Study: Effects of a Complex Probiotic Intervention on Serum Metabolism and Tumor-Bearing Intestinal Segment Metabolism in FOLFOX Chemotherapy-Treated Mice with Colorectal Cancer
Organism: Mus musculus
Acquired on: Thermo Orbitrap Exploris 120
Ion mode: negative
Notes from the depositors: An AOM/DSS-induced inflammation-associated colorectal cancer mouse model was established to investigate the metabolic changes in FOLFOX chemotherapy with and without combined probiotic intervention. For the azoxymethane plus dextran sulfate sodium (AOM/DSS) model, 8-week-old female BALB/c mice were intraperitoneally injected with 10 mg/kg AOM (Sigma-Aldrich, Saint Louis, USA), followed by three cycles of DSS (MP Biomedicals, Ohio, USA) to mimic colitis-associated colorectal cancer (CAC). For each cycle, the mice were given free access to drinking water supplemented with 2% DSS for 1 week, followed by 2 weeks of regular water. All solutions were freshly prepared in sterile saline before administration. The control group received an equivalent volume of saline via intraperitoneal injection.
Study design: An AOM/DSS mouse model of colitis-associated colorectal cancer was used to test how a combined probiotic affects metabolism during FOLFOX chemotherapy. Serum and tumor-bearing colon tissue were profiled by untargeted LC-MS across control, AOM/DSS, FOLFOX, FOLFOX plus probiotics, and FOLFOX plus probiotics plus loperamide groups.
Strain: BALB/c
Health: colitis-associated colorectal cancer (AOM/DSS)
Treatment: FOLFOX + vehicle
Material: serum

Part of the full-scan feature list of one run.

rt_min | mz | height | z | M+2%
1.80 | 143.034 | 3.7e5 | - | -
1.80 | 194.045 | 3.5e5 | - | -
1.80 | 566.380 | 3.0e5 | - | -
1.80 | 206.012 | 2.5e5 | - | -
1.80 | 241.216 | 1.8e5 | - | -
1.80 | 237.060 | 1.6e5 | - | -
1.81 | 115.040 | 1.6e6 | - | -
1.81 | 629.320 | 1.5e6 | - | -
1.81 | 596.391 | 7.5e5 | 1 | -
1.81 | 97.040 | 6.1e5 | - | -
1.81 | 262.092 | 4.1e5 | - | -
1.81 | 481.234 | 4.1e5 | - | -
1.81 | 552.308 | 3.7e5 | - | -
1.81 | 187.097 | 3.4e5 | - | -
1.81 | 670.369 | 3.2e5 | - | -
1.81 | 646.371 | 3.1e5 | - | -
1.81 | 145.014 | 2.8e5 | - | -
1.81 | 76.970 | 2.8e5 | - | -
1.81 | 295.227 | 1.9e5 | - | -
1.81 | 574.344 | 1.8e5 | - | -
1.82 | 94.980 | 1.9e6 | - | -
1.82 | 666.468 | 1.9e6 | 1 | -
1.82 | 492.344 | 1.8e6 | 1 | -
1.82 | 193.050 | 1.2e6 | - | -
1.82 | 642.426 | 1.2e6 | 1 | 32
1.82 | 401.208 | 1.1e6 | - | -
1.82 | 435.250 | 9.8e5 | - | -
1.82 | 529.300 | 7.1e5 | - | -
1.82 | 321.094 | 6.3e5 | - | -
1.82 | 605.364 | 6.2e5 | - | -
1.82 | 606.322 | 5.7e5 | - | -
1.82 | 624.386 | 5.6e5 | - | -
1.82 | 1101.654 | 5.4e5 | - | -
1.82 | 796.368 | 4.8e5 | - | -
1.82 | 127.948 | 4.6e5 | - | -
1.82 | 636.259 | 4.0e5 | - | -
1.82 | 119.016 | 3.3e5 | - | -
1.82 | 300.159 | 3.1e5 | - | -
1.82 | 640.412 | 2.8e5 | - | -
1.82 | 669.445 | 2.6e5 | - | -
